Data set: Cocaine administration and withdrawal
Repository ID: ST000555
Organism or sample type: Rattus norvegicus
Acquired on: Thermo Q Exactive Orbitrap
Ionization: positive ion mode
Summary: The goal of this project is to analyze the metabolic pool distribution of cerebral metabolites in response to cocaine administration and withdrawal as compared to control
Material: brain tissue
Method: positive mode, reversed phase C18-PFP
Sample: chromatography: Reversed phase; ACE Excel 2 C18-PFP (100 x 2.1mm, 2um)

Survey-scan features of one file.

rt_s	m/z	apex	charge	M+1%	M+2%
38	886.8	5.8e4	1	78	-
38	635.8	5.7e4	-	-	-
38	885.8	5.7e4	-	-	-
38	856.9	5.7e4	-	-	-
38	873.9	5.7e4	-	-	-
38	917.0	5.6e4	-	-	-
38	880.2	5.6e4	-	-	-
38	837.3	5.6e4	-	-	-
38	857.9	5.6e4	1	69	-
38	701.3	5.5e4	-	-	-
38	747.6	5.5e4	-	-	-
38	543.9	5.5e4	-	-	-
38	908.9	5.4e4	1	80	-
38	568.7	5.4e4	-	-	-
38	847.2	5.4e4	-	-	-
38	776.7	5.4e4	-	-	-
38	863.2	5.3e4	-	-	-
38	767.9	5.2e4	-	-	-
38	577.9	5.2e4	-	-	-
38	590.0	5.2e4	1	55	-
38	733.6	5.2e4	-	-	-
38	936.0	5.1e4	1	77	-
38	496.1	5.1e4	-	-	-
38	819.6	5.0e4	1	62	-
38	611.7	5.0e4	-	-	-
38	940.6	5.0e4	1	91	-
38	491.4	5.0e4	-	-	-
38	871.6	4.8e4	-	-	-
38	741.6	4.8e4	-	-	-
38	873.0	4.8e4	-	-	-
38	722.9	4.8e4	-	-	-
38	566.4	4.8e4	-	-	-
38	851.6	4.7e4	-	-	-
38	650.6	4.7e4	-	-	-
38	792.5	4.6e4	-	-	-
38	843.0	4.6e4	-	-	-
38	724.3	4.6e4	-	-	-
38	649.7	4.6e4	-	-	-
38	791.5	4.6e4	-	-	-
38	960.9	4.5e4	1	81	-
38	691.5	4.4e4	-	-	-
38	868.6	4.4e4	-	-	-
38	710.7	4.4e4	-	-	-
38	914.5	4.4e4	1	92	-
38	876.1	4.3e4	-	-	-
38	984.7	4.3e4	1	62	-
38	476.8	4.3e4	-	-	-
38	551.1	4.3e4	-	-	-
38	933.7	4.2e4	-	-	-
38	607.5	4.2e4	-	-	-
38	571.8	4.2e4	-	-	-
38	785.7	4.2e4	-	-	-
38	784.7	4.2e4	-	-	-
38	994.2	4.1e4	-	-	-
38	921.4	4.1e4	-	-	-
38	660.0	4.0e4	-	-	-
38	523.3	4.0e4	-	-	-
38	904.0	4.0e4	-	-	-
38	800.8	4.0e4	-	-	-
38	836.3	3.9e4	-	-	-
38	637.9	3.9e4	-	-	-
38	632.9	3.9e4	-	-	-
38	569.8	3.9e4	-	-	-
38	660.9	3.9e4	1	60	-
38	612.6	3.9e4	-	-	-
38	894.5	3.8e4	1	56	-
38	690.5	3.8e4	-	-	-
38	583.6	3.7e4	-	-	-
38	667.0	3.7e4	-	-	-
38	574.0	3.7e4	-	-	-
38	693.7	3.7e4	-	-	-
38	753.5	3.7e4	-	-	-
38	971.2	3.7e4	-	-	-
38	751.9	3.6e4	-	-	-
38	707.8	3.6e4	-	-	-
38	962.8	3.6e4	-	-	-
38	983.6	3.6e4	-	-	-
38	667.9	3.6e4	-	-	-
38	889.4	3.5e4	1	76	-
38	602.1	3.5e4	-	-	-
38	188.2	3.5e4	-	-	-
38	955.5	3.5e4	-	-	-
38	898.4	3.5e4	1	77	-
38	507.7	3.4e4	-	-	-
38	711.9	3.4e4	-	-	-
38	728.7	3.4e4	1	74	-
38	789.1	3.4e4	-	-	-
38	621.0	3.4e4	-	-	-
38	745.4	3.4e4	-	-	-
38	624.4	3.3e4	-	-	-
38	625.7	3.1e4	-	-	-
38	706.6	3.0e4	-	-	-
38	506.6	3.0e4	-	-	-
38	987.5	3.0e4	-	-	-
38	999.7	2.9e4	-	-	-
38	556.9	2.6e4	-	-	-
38	705.4	2.6e4	-	-	-
39	315.9	1.0e5	-	-	-
39	320.8	9.5e4	-	-	-
39	901.0	6.6e4	-	-	-
39	864.0	5.8e4	1	75	-
39	972.9	5.8e4	-	-	-
39	908.0	5.8e4	-	-	-
39	947.9	5.6e4	-	-	-
39	695.2	5.5e4	-	-	-
39	971.6	5.3e4	-	-	-
39	686.5	5.1e4	-	-	-
39	856.3	5.1e4	-	-	-
39	623.8	5.0e4	-	-	-
39	922.1	4.7e4	-	-	-
39	548.8	4.3e4	-	-	-
39	752.7	4.2e4	-	-	-
39	880.8	4.2e4	-	-	-
39	532.9	4.2e4	-	-	-
39	471.7	4.0e4	-	-	-
39	775.9	4.0e4	-	-	-
39	953.0	3.9e4	-	-	-
39	658.8	3.9e4	-	-	-
39	570.9	3.7e4	-	-	-
39	487.8	3.6e4	-	-	-
39	731.6	3.5e4	-	-	-
39	896.5	3.5e4	-	-	-
39	683.9	3.5e4	-	-	-
39	534.9	3.4e4	-	-	-
39	706.1	3.4e4	-	-	-
39	486.9	3.3e4	-	-	-
39	817.5	3.3e4	-	-	-
39	721.1	3.2e4	-	-	-
39	951.0	3.0e4	-	-	-
39	718.2	3.0e4	-	-	-
39	592.8	2.6e4	-	-	-
39	643.8	2.5e4	-	-	-
39	470.1	2.4e4	-	-	-
39	627.4	2.3e4	-	-	-
39	821.7	8.9e4	-	-	-
39	201.2	8.7e4	-	-	-
39	481.8	7.9e4	1	30	-
39	465.8	7.6e4	-	-	-
39	574.9	6.9e4	1	56	-
39	938.9	6.8e4	-	-	-
39	852.8	6.5e4	1	72	-
39	830.5	6.5e4	1	68	-
39	930.8	6.1e4	1	78	-
39	340.2	5.8e4	-	-	-
39	539.6	5.5e4	-	-	-
39	933.1	5.1e4	-	-	-
39	773.6	5.0e4	-	-	-
39	970.8	4.8e4	-	-	-
39	540.7	4.7e4	-	-	-
39	912.2	4.5e4	-	-	-
39	715.8	4.5e4	-	-	-
39	942.3	4.3e4	1	94	-
39	984.1	4.2e4	-	-	-
39	845.6	4.1e4	-	-	-
39	927.5	4.0e4	-	-	-
39	975.9	3.9e4	-	-	-
39	949.3	3.8e4	1	95	-
39	701.8	3.8e4	-	-	-
39	680.8	3.8e4	-	-	-
39	304.3	3.7e4	-	-	-
39	737.7	3.7e4	-	-	-
39	910.8	3.6e4	-	-	-
39	696.9	3.5e4	-	-	-
39	637.1	3.4e4	-	-	-
39	407.9	3.3e4	-	-	-
39	811.4	3.3e4	-	-	-
39	586.0	2.8e4	-	-	-
39	720.1	2.3e4	-	-	-
40	454.8	1.1e5	-	-	-
40	433.7	8.2e4	-	-	-
40	648.7	7.3e4	-	-	-
40	340.9	6.8e4	-	-	-
40	928.7	5.8e4	-	-	-
40	976.9	5.4e4	-	-	-
40	903.1	5.3e4	-	-	-
40	412.9	5.0e4	-	-	-
40	590.7	4.8e4	-	-	-
40	774.6	4.3e4	-	-	-
40	884.1	4.3e4	-	-	-
40	777.7	4.1e4	-	-	-
40	665.6	3.5e4	-	-	-
40	572.2	3.5e4	-	-	-
40	810.0	3.4e4	-	-	-
40	557.8	3.4e4	-	-	-
40	937.9	3.4e4	-	-	-
40	315.0	3.3e4	-	-	-
40	653.3	3.2e4	-	-	-
40	608.2	3.2e4	-	-	-
40	497.1	3.1e4	-	-	-
40	565.7	2.9e4	-	-	-
40	143.2	1.1e5	-	-	-
40	431.0	6.4e4	-	-	-
40	362.0	6.4e4	-	-	-
40	293.9	4.1e4	-	-	-
40	288.9	2.9e4	-	-	-
40	272.8	9.9e4	-	-	-
40	130.2	9.6e4	-	-	-
40	270.0	9.0e4	1	31	-
40	362.8	7.7e4	-	-	-
40	276.2	5.9e4	-	-	-
40	245.1	4.1e4	-	-	-
41	306.9	1.1e5	-	-	-
41	333.2	9.3e4	-	-	-
41	299.8	7.1e4	-	-	-
41	291.2	5.9e4	-	-	-
41	318.8	4.7e4	-	-	-
41	312.9	6.4e4	1	35	-
41	336.1	5.6e4	-	-	-
41	174.2	5.2e4	-	-	-
41	152.2	5.0e4	-	-	-
41	225.8	9.0e4	1	14	-
41	373.7	5.7e4	-	-	-
41	230.1	2.5e4	-	-	-
42	332.0	9.4e4	-	-	-
42	356.0	7.1e4	-	-	-
42	378.1	6.9e4	1	14	-
42	348.8	6.7e4	-	-	-
42	352.9	6.2e4	1	27	-
42	213.0	5.8e4	-	-	-
42	361.0	5.6e4	-	-	-
42	345.1	4.3e4	-	-	-
42	225.2	2.8e4	-	-	-
42	181.0	1.0e5	-	-	-
42	465.0	7.4e4	-	-	-
42	220.0	7.3e4	-	-	-
42	352.2	7.1e4	-	-	-
42	458.7	6.5e4	-	-	-
42	368.8	5.8e4	1	26	-
42	343.9	5.7e4	-	-	-
42	383.2	5.4e4	-	-	-
42	345.7	5.0e4	1	17	-
42	376.9	4.3e4	-	-	-
42	246.1	2.9e4	-	-	-
42	348.0	2.2e4	-	-	-
43	159.1	9.4e4	-	-	-
43	376.6	7.8e4	-	-	-
43	214.1	7.4e4	-	-	-
43	261.1	7.3e4	-	-	-
43	383.8	7.0e4	1	25	-
43	187.2	6.0e4	-	-	-
43	268.1	4.4e4	-	-	-
43	359.0	3.5e4	-	-	-
43	489.9	3.4e4	-	-	-
43	215.2	2.1e4	-	-	-
43	529.7	1.1e5	1	26	-
43	432.6	8.7e4	1	14	-
43	179.1	7.5e4	-	-	-
43	522.7	6.8e4	1	25	-
43	180.3	6.1e4	-	-	-
43	627.6	4.3e4	-	-	-
43	282.1	4.2e4	-	-	-
43	507.7	3.6e4	-	-	-
43	177.1	2.7e4	-	-	-
43	504.6	2.4e4	-	-	-
43	511.8	2.4e4	-	-	-
43	774.6	8.3e4	1	31	-
43	455.0	5.3e4	1	22	-
43	342.2	4.5e4	-	-	-
43	601.7	3.9e4	-	-	-
43	262.1	3.9e4	-	-	-
43	537.9	3.7e4	-	-	-
43	636.7	3.1e4	-	-	-
43	676.5	2.9e4	-	-	-
43	871.6	2.3e4	1	74	-
43	700.7	2.3e4	-	-	-
44	175.2	9.5e4	-	-	-
44	445.9	6.6e4	1	20	-
44	796.8	6.4e4	1	20	-
44	196.1	6.4e4	-	-	-
44	686.8	5.9e4	1	22	-
44	774.2	5.3e4	-	-	-
44	403.0	4.5e4	1	14	-
44	666.7	4.4e4	1	49	-
44	699.0	3.9e4	1	64	-
44	741.6	2.7e4	-	-	-
44	514.9	9.7e4	1	16	-
44	880.4	7.4e4	1	36	-
44	701.8	7.3e4	1	50	-
44	698.6	3.1e4	-	-	-
44	563.0	2.8e4	-	-	-
44	423.0	2.7e4	-	-	-
44	271.0	2.5e4	-	-	-
44	978.2	2.3e4	1	41	-
44	108.2	2.3e4	-	-	-
45	661.6	9.0e4	1	22	-
45	207.1	6.2e4	-	-	-
45	134.2	3.8e4	-	-	-
45	434.7	2.9e4	-	-	-
45	303.0	2.7e4	-	-	-
45	442.9	6.4e4	1	16	-
45	176.0	5.9e4	-	-	-
45	799.6	3.8e4	-	-	-
45	563.6	3.8e4	-	-	-
45	660.9	2.6e4	-	-	-
45	449.9	2.4e4	1	25	-
45	471.2	2.1e4	-	-	-
46	126.0	7.9e4	-	-	-
46	230.3	6.3e4	-	-	-
46	239.1	4.4e4	1	20	-
46	383.0	2.9e4	-	-	-
46	944.6	5.6e4	-	-	-
46	846.7	4.2e4	1	33	26
46	620.3	4.0e4	-	-	-
46	676.8	3.1e4	-	-	-
46	417.0	3.1e4	-	-	-
46	393.6	3.1e4	-	-	-
46	864.1	2.4e4	-	-	-
46	190.2	1.0e5	-	-	-
46	161.2	7.8e4	-	-	-
46	238.1	6.6e4	-	-	-
46	399.5	2.7e4	-	-	-
47	247.1	6.0e4	-	-	-
47	137.2	2.8e4	-	-	-
47	318.9	2.6e4	-	-	-
47	266.1	8.0e4	1	18	-
47	235.2	5.3e4	-	-	-
47	596.8	3.0e4	1	28	-
47	276.2	2.7e4	-	-	-
48	369.9	3.4e4	-	-	-
48	653.5	3.0e4	1	34	-
48	277.2	2.3e4	-	-	-
48	369.6	2.2e4	-	-	-
48	525.1	1.0e5	-	-	-
48	606.7	9.4e4	1	20	9
48	199.1	5.4e4	-	-	-
48	856.7	4.0e4	1	51	14
48	555.7	4.0e4	-	-	-
48	426.9	3.7e4	-	-	-
48	172.2	2.2e4	-	-	-
48	525.6	9.8e4	1	26	9
48	508.2	5.0e4	-	-	-
48	428.3	4.6e4	-	-	-
48	805.8	2.9e4	1	33	-
48	774.4	2.7e4	-	-	-
49	428.9	4.0e4	1	20	-
49	776.1	3.4e4	-	-	-
49	758.0	7.4e4	-	-	-
49	311.2	2.2e4	-	-	-
50	203.1	7.9e4	-	-	-
50	325.0	6.9e4	1	27	-
50	678.9	6.5e4	1	33	12
50	990.8	5.4e4	1	42	14
50	311.1	3.2e4	-	-	-
50	564.9	2.8e4	1	26	-
50	828.9	2.2e4	1	27	-
50	384.0	7.6e4	1	21	-
50	162.3	3.4e4	-	-	-
50	503.2	2.6e4	-	-	-
50	577.4	2.3e4	-	-	-
51	360.1	3.6e4	-	-	-
51	306.1	3.3e4	1	19	-
51	269.1	2.3e4	-	-	-
51	189.1	3.6e4	-	-	-
51	123.1	7.1e4	-	-	-
51	212.1	6.0e4	-	-	-
52	149.2	2.7e4	-	-	-
52	226.2	2.3e4	-	-	-
53	196.1	3.4e4	-	-	-
53	391.0	2.5e4	-	-	-
53	130.2	7.2e4	-	-	-
53	351.2	3.9e4	1	35	-
54	764.8	1.1e5	1	23	10
54	683.3	6.5e4	-	-	-
54	648.7	6.1e4	-	-	-
54	135.1	5.4e4	-	-	-
54	649.0	5.4e4	-	-	-
54	267.2	9.0e4	1	17	-
54	258.2	2.8e4	-	-	-
55	337.1	2.5e4	1	23	14
55	143.2	5.5e4	-	-	-
56	249.1	8.1e4	1	16	-
56	212.2	5.9e4	-	-	-
56	103.2	3.6e4	-	-	-
56	214.1	3.4e4	-	-	-
56	514.8	2.5e4	1	29	-
56	194.2	3.0e4	-	-	-
57	257.1	9.1e4	-	-	-
57	180.2	6.0e4	-	-	-
57	256.2	5.9e4	-	-	-
57	348.2	4.8e4	1	18	-
57	141.2	4.1e4	-	-	-
57	231.2	3.6e4	-	-	-
57	224.1	3.4e4	-	-	-
57	320.2	3.4e4	-	-	-
57	683.3	8.9e4	-	-	-
57	154.2	8.5e4	-	-	-
57	648.7	7.2e4	1	24	-
57	719.9	2.8e4	1	50	-
57	207.1	4.8e4	-	-	-
57	456.0	3.3e4	1	25	21
58	209.2	4.5e4	-	-	-
58	534.1	3.4e4	1	27	30
58	247.2	3.4e4	-	-	-
58	285.9	4.7e4	-	-	-
59	234.1	9.9e4	-	-	-
59	360.4	7.1e4	1	27	10
59	178.0	6.9e4	-	-	-
59	648.2	2.8e4	-	-	-
59	486.9	1.0e5	-	-	-
59	319.1	3.7e4	-	-	-
